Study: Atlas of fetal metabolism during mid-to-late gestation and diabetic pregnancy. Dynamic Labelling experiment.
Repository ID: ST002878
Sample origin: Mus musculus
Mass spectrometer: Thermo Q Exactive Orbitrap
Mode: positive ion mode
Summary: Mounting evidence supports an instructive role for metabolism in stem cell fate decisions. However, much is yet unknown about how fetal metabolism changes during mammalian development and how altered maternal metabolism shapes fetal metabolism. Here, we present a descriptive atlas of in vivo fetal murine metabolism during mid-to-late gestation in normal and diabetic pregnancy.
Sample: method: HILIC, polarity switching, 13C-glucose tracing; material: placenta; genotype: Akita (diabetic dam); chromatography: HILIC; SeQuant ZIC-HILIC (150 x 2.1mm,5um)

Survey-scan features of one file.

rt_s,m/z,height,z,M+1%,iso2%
475,276.1656,6.7e4,1,13,-
475,136.0479,5.4e4,-,-,-
475,237.9957,4.2e4,-,-,-
475,97.0287,4.1e4,-,-,-
475,234.0243,3.6e4,-,-,-
475,100.0508,3.4e4,-,-,-
475,134.0809,3.0e4,-,-,-
475,282.1173,2.9e4,-,-,-
475,152.0217,2.7e4,-,-,-
475,347.0237,2.2e4,-,-,-
475,263.0729,2.2e4,-,-,-
475,189.0977,2.1e4,-,-,-
475,284.0520,2.1e4,-,-,-
475,73.0401,2.0e4,-,-,-
475,304.0991,1.6e4,-,-,-
475,164.9296,1.6e4,-,-,-
475,546.2002,1.6e4,-,-,-
475,214.0138,1.5e4,-,-,-
475,249.9980,1.5e4,-,-,-
475,280.2625,1.1e4,-,-,-
475,283.2816,1.0e4,-,-,-
475,241.0481,6.3e3,-,-,-
479,652.0501,7.1e4,-,-,-
479,450.1562,5.1e4,-,-,-
479,229.0874,3.3e4,-,-,-
479,674.0321,2.9e4,-,-,-
479,584.1564,2.5e4,-,-,-
479,646.0422,2.1e4,-,-,-
479,269.0760,1.6e4,-,-,-
479,194.0320,1.6e4,-,-,-
479,257.0413,1.0e4,-,-,-
479,374.1197,8.6e3,-,-,-
479,320.0730,8.3e3,-,-,-
479,105.0700,6.6e3,-,-,-
482,405.0078,7.0e4,-,-,-
482,217.0812,5.9e4,-,-,-
482,144.0652,5.4e4,-,-,-
482,315.0786,4.6e4,-,-,-
482,235.0916,4.4e4,-,-,-
482,168.0652,4.4e4,-,-,-
482,239.0309,4.0e4,-,-,-
482,576.1907,3.3e4,-,-,-
482,193.0942,2.7e4,-,-,-
482,637.1340,2.6e4,-,-,-
482,123.0439,2.5e4,-,-,-
482,126.0549,1.8e4,-,-,-
482,426.9893,1.8e4,-,-,-
482,257.0736,1.7e4,-,-,-
482,422.0344,1.4e4,-,-,-
482,246.0787,1.2e4,-,-,-
482,96.0447,1.0e4,-,-,-
482,242.0782,9.4e3,-,-,-
482,207.0965,9.3e3,-,-,-
486,284.1708,7.1e4,-,-,-
486,248.1596,4.9e4,-,-,-
486,207.9717,4.5e4,-,-,-
486,293.0833,3.0e4,-,-,-
486,277.0941,1.1e4,-,-,-
486,284.0845,9.3e3,-,-,-
486,342.1381,5.8e3,-,-,-
486,157.0856,4.7e3,-,-,-
489,360.1486,6.7e4,1,14,-
489,749.1052,6.2e4,1,22,-
489,172.0713,5.7e4,-,-,-
489,164.0736,4.3e4,-,-,-
489,182.0573,3.7e4,-,-,-
489,771.0871,3.6e4,-,-,-
489,325.1116,3.3e4,-,-,-
489,262.1025,3.1e4,-,-,-
489,348.9900,3.0e4,-,-,-
489,184.0820,2.0e4,-,-,-
489,546.0267,1.8e4,-,-,-
489,142.0195,1.7e4,-,-,-
489,180.0867,1.6e4,-,-,-
489,912.1056,1.6e4,-,-,-
489,221.0763,1.6e4,-,-,-
489,223.9453,1.4e4,-,-,-
489,241.9850,1.2e4,-,-,-
489,234.0714,1.0e4,-,-,-
489,325.0913,7.6e3,-,-,-
489,124.0391,7.3e3,-,-,-
489,167.9793,7.2e3,-,-,-
489,272.0877,6.6e3,-,-,-
489,110.0966,6.5e3,-,-,-
489,130.1225,5.5e3,-,-,-
492,298.0958,8.0e4,1,16,-
492,130.1589,6.1e4,-,-,-
492,179.9819,5.9e4,-,-,-
492,450.0168,5.9e4,-,-,-
492,290.1449,2.4e4,-,-,-
492,364.9927,1.7e4,-,-,-
492,145.0492,1.7e4,-,-,-
492,319.1599,1.5e4,-,-,-
492,375.0947,1.5e4,-,-,-
492,264.0892,1.5e4,-,-,-
492,314.1222,1.4e4,-,-,-
492,490.0084,1.4e4,-,-,-
492,506.1226,1.3e4,-,-,-
492,609.0461,1.2e4,-,-,-
492,74.0969,1.2e4,-,-,-
492,101.1156,7.8e3,-,-,-
492,226.1067,5.4e3,-,-,-
496,327.0080,7.8e4,-,-,-
496,424.0629,5.9e4,-,-,-
496,569.0537,5.3e4,-,-,-
496,212.1053,5.1e4,-,-,-
496,446.0448,4.8e4,-,-,-
496,220.0030,4.1e4,-,-,-
496,205.0346,3.7e4,-,-,-
496,468.0268,3.5e4,-,-,-
496,201.9639,3.4e4,-,-,-
496,161.9923,3.3e4,-,-,-
496,798.7721,3.2e4,-,-,-
496,124.9374,2.8e4,-,-,-
496,223.0739,2.3e4,-,-,-
496,587.0635,2.2e4,-,-,-
496,343.0108,2.1e4,-,-,-
496,591.0358,1.6e4,-,-,-
496,565.0813,1.6e4,-,-,-
496,143.0232,1.6e4,-,-,-
496,732.6257,1.6e4,-,-,-
496,710.0716,1.5e4,-,-,-
496,488.0006,1.4e4,-,-,-
496,466.0191,1.4e4,-,-,-
496,320.2170,1.4e4,-,-,-
496,798.6817,1.3e4,-,-,-
496,212.1112,1.3e4,-,-,-
496,399.1704,1.2e4,-,-,-
496,112.0758,1.2e4,-,-,-
496,215.1020,6.9e3,-,-,-
496,228.2314,6.1e3,-,-,-
499,335.0724,6.6e4,1,12,-
499,212.0862,5.3e4,-,-,-
499,304.1604,3.8e4,-,-,-
499,262.1386,3.8e4,-,-,-
499,268.1019,3.1e4,-,-,-
499,245.0735,2.7e4,-,-,-
499,148.0713,2.6e4,-,-,-
499,799.1365,2.2e4,-,-,-
499,639.1217,2.1e4,-,-,-
499,230.1858,1.6e4,-,-,-
499,420.1611,1.4e4,-,-,-
499,878.7500,1.3e4,-,-,-
499,142.0308,1.3e4,-,-,-
499,357.0544,1.1e4,-,-,-
499,335.1335,1.0e4,-,-,-
499,248.0871,1.0e4,-,-,-
499,290.0849,9.5e3,-,-,-
499,342.9822,9.0e3,-,-,-
499,212.1269,7.9e3,-,-,-
499,133.0605,7.0e3,-,-,-
499,143.0811,6.2e3,-,-,-
499,333.0849,4.4e3,-,-,-
502,275.1703,5.2e4,-,-,-
502,175.0822,5.2e4,-,-,-
502,137.0455,4.8e4,-,-,-
502,422.2227,2.4e4,-,-,-
502,799.0465,2.3e4,-,-,-
502,732.3744,2.2e4,-,-,-
502,253.0075,2.0e4,-,-,-
502,349.0531,2.0e4,-,-,-
502,303.1762,1.5e4,-,-,-
502,444.9589,1.4e4,-,-,-
502,371.0347,6.9e3,-,-,-
502,976.0521,6.9e3,-,-,-
502,891.5546,6.1e3,-,-,-
502,235.1643,5.5e3,-,-,-
506,212.1054,4.1e4,-,-,-
506,305.9479,3.1e4,-,-,-
506,798.9547,2.9e4,-,-,-
506,112.1162,2.4e4,-,-,-
506,283.9661,2.0e4,-,-,-
506,732.2908,1.7e4,-,-,-
506,810.6878,1.4e4,-,-,-
506,377.1441,1.2e4,-,-,-
506,732.7079,1.1e4,-,-,-
506,321.9508,1.1e4,-,-,-
506,743.0450,8.1e3,-,-,-
506,179.0482,7.7e3,-,-,-
506,810.3208,7.1e3,-,-,-
506,878.9475,6.5e3,-,-,-
506,112.1186,4.7e3,-,-,-
509,234.1440,3.6e4,-,-,-
509,147.1124,3.4e4,-,-,-
509,152.0703,3.2e4,-,-,-
509,293.0967,2.8e4,-,-,-
509,748.2949,2.5e4,-,-,-
509,110.0602,2.5e4,-,-,-
509,798.8627,2.2e4,-,-,-
509,298.1362,2.0e4,-,-,-
509,191.0657,1.9e4,-,-,-
509,732.5424,1.8e4,-,-,-
509,799.2263,1.5e4,-,-,-
509,372.1887,1.3e4,-,-,-
509,810.7784,1.0e4,-,-,-
509,423.8984,9.4e3,-,-,-
509,176.9611,8.6e3,-,-,-
509,425.9060,8.4e3,-,-,-
509,976.2768,8.2e3,-,-,-
509,401.9166,8.1e3,-,-,-
509,121.9660,7.9e3,-,-,-
509,287.0626,7.3e3,-,-,-
509,213.1227,6.6e3,-,-,-
512,338.0750,5.6e4,-,-,-
512,109.0285,5.6e4,1,11,-
512,562.1524,4.0e4,1,22,-
512,810.5954,1.6e4,-,-,-
512,382.8641,1.4e4,-,-,-
512,380.8565,1.3e4,-,-,-
512,878.6486,1.2e4,-,-,-
512,244.8953,8.9e3,-,-,-
512,799.3171,8.8e3,-,-,-
512,158.9217,8.7e3,-,-,-
512,278.8798,8.6e3,-,-,-
512,584.1345,8.0e3,-,-,-
512,207.0046,7.5e3,-,-,-
512,482.1960,6.9e3,-,-,-
512,891.4550,5.5e3,-,-,-
516,447.0657,7.6e4,-,-,-
516,262.9060,3.9e4,-,-,-
516,293.0833,2.3e4,-,-,-
516,732.4581,1.5e4,-,-,-
516,300.8905,1.4e4,-,-,-
516,219.1334,1.0e4,-,-,-
516,322.8723,9.6e3,-,-,-
516,115.0492,7.2e3,-,-,-
516,213.0475,4.7e3,-,-,-
516,446.0178,4.0e3,-,-,-
516,166.0859,3.2e3,-,-,-
519,283.0179,5.1e4,1,11,-
519,346.0395,3.3e4,-,-,-
519,233.1488,3.0e4,-,-,-
519,178.9922,2.8e4,-,-,-
519,247.1391,1.7e4,-,-,-
519,220.0572,1.3e4,-,-,-
519,810.5053,1.2e4,-,-,-
519,810.4131,1.0e4,-,-,-
519,200.9740,8.6e3,-,-,-
519,354.0344,6.4e3,-,-,-
519,368.0207,5.0e3,-,-,-
522,204.1338,4.7e4,-,-,-
522,631.1470,3.0e4,1,29,-
522,528.0781,1.4e4,-,-,-
522,180.9035,1.2e4,-,-,-
522,653.1281,1.0e4,-,-,-
522,256.0742,8.9e3,-,-,-
522,285.1199,8.3e3,-,-,-
522,111.0442,8.1e3,-,-,-
522,249.0458,7.8e3,-,-,-
522,246.0358,6.4e3,-,-,-
522,424.9580,4.8e3,-,-,-
522,137.0649,4.2e3,-,-,-
522,183.9743,3.4e3,-,-,-
526,506.0966,7.8e4,1,19,-
526,164.9296,7.2e4,-,-,-
526,313.0283,4.0e4,1,20,-
526,290.1449,3.0e4,-,-,-
526,244.0784,2.7e4,-,-,-
526,220.9245,2.0e4,-,-,-
526,140.9944,1.6e4,-,-,-
526,116.1434,1.6e4,-,-,-
526,281.0289,1.3e4,-,-,-
526,222.0148,1.3e4,-,-,-
526,139.0387,1.3e4,-,-,-
526,335.0099,1.2e4,-,-,-
526,181.0078,1.1e4,-,-,-
526,83.0859,1.1e4,-,-,-
526,522.0702,1.1e4,-,-,-
526,338.1431,9.9e3,-,-,-
526,329.0038,8.4e3,-,-,-
526,284.8877,8.3e3,-,-,-
526,191.0101,7.0e3,-,-,-
526,647.1138,6.1e3,-,-,-
526,274.9739,5.5e3,-,-,-
526,234.0887,5.1e3,-,-,-
526,103.0867,3.9e3,-,-,-
529,261.1201,3.9e4,1,11,-
529,273.0359,3.9e4,-,-,-
529,237.0150,3.1e4,1,19,-
529,216.0657,1.3e4,-,-,-
529,265.0075,1.3e4,-,-,-
529,252.9918,7.2e3,-,-,-
529,234.0641,5.8e3,-,-,-
529,234.0669,4.7e3,-,-,-
529,227.2001,3.4e3,-,-,-
533,522.2008,7.3e4,1,20,-
533,262.1500,5.5e4,-,-,-
533,325.1117,5.2e4,1,15,-
533,487.1637,2.0e4,-,-,-
533,286.9892,1.2e4,-,-,-
533,708.2526,1.1e4,1,37,-
533,260.0521,7.7e3,-,-,-
533,202.8852,5.6e3,-,-,-
533,87.0444,3.8e3,-,-,-
536,97.0287,4.5e4,-,-,-
536,567.0601,2.0e4,-,-,-
536,590.1065,1.8e4,-,-,-
536,274.9703,1.8e4,-,-,-
536,595.0619,1.5e4,-,-,-
536,292.9810,1.3e4,-,-,-
536,587.0965,1.3e4,-,-,-
536,738.2428,1.3e4,-,-,-
536,303.0463,1.1e4,-,-,-
536,543.1299,1.1e4,-,-,-
536,85.0288,1.0e4,-,-,-
536,290.1701,9.9e3,-,-,-
536,730.9816,7.6e3,-,-,-
536,329.1555,7.1e3,-,-,-
536,227.0654,6.6e3,-,-,-
536,505.1737,6.6e3,-,-,-
536,752.9629,6.3e3,-,-,-
536,242.1573,4.4e3,-,-,-
536,140.0703,4.3e3,-,-,-
536,173.1362,3.9e3,-,-,-
539,422.0343,7.8e4,-,-,-
539,611.0237,5.3e4,1,25,12
539,102.1279,3.5e4,-,-,-
539,730.2344,2.9e4,1,33,-
539,298.0515,2.4e4,-,-,-
539,471.0572,2.4e4,-,-,-
539,633.0051,1.9e4,-,-,-
539,199.0320,1.6e4,-,-,-
539,134.0445,1.6e4,-,-,-
539,445.1629,1.5e4,-,-,-
539,307.0316,1.0e4,-,-,-
539,592.0516,1.0e4,-,-,-
539,112.1174,9.5e3,-,-,-
539,404.0938,8.5e3,-,-,-
539,617.0439,7.3e3,-,-,-
539,277.0940,7.1e3,-,-,-
543,205.1178,7.5e4,-,-,-
543,706.2232,1.7e4,-,-,-
543,706.3666,1.7e4,-,-,-
543,706.0801,1.4e4,-,-,-
543,201.0978,1.4e4,-,-,-
543,705.9359,1.3e4,-,-,-
543,618.4477,1.1e4,-,-,-
543,319.1601,6.7e3,-,-,-
543,149.0593,6.1e3,-,-,-
543,160.9665,5.1e3,-,-,-
543,96.0446,4.7e3,-,-,-
546,289.1607,5.2e4,-,-,-
546,152.0563,4.5e4,-,-,-
546,617.9455,3.4e4,-,-,-
546,618.0712,3.1e4,-,-,-
546,618.1968,2.0e4,-,-,-
546,492.2392,2.0e4,-,-,-
546,617.8210,1.8e4,2,70,-
546,538.0811,1.6e4,-,-,-
546,464.2330,1.2e4,-,-,-
546,988.1113,7.6e3,-,-,-
546,421.1716,5.7e3,-,-,-
546,246.9209,5.6e3,-,-,-
550,386.0454,2.8e4,-,-,-
550,112.1081,2.1e4,-,-,-
550,278.0626,1.2e4,-,-,-
550,326.9815,1.1e4,-,-,-
550,706.5097,8.2e3,-,-,-
553,225.0150,7.4e4,1,13,-
553,304.9996,4.5e4,-,-,-
553,243.0731,4.3e4,-,-,-
553,207.0048,3.8e4,-,-,-
553,109.0285,2.0e4,-,-,-
553,133.0587,1.8e4,-,-,-
553,856.3664,1.6e4,-,-,-
553,145.0968,1.5e4,-,-,-
553,140.0103,1.4e4,-,-,-
553,289.0378,1.3e4,-,-,-
553,286.0279,1.2e4,-,-,-
553,333.0566,1.2e4,-,-,-
553,362.1177,1.2e4,-,-,-
553,265.0551,1.1e4,-,-,-
553,231.0353,1.0e4,-,-,-
553,228.0251,7.2e3,-,-,-
553,823.7600,7.0e3,-,-,-
553,191.0528,5.2e3,-,-,-
553,445.1181,3.7e3,-,-,-
557,212.0903,7.5e4,-,-,-
557,175.0821,7.4e4,-,-,-
557,681.3526,5.1e4,-,-,-
557,953.0915,3.9e4,-,-,-
557,596.3096,3.8e4,-,-,-
557,794.4096,3.7e4,3,110,-
557,794.2422,3.2e4,3,150,-
557,375.1130,2.1e4,-,-,-
557,596.4346,1.7e4,-,-,-
557,953.6930,1.4e4,-,-,-
557,952.6901,1.3e4,-,-,-
557,545.9567,1.3e4,-,-,-
557,233.1488,1.2e4,-,-,-
557,594.6833,1.1e4,-,-,-
557,596.5601,1.1e4,-,-,-
557,594.5582,1.1e4,-,-,-
557,567.9667,1.0e4,-,-,-
557,112.0758,1.0e4,-,-,-
557,594.8084,9.4e3,-,-,-
557,127.0751,8.2e3,-,-,-
557,89.0793,5.7e3,-,-,-
557,282.0995,5.0e3,-,-,-
557,138.0658,4.0e3,-,-,-
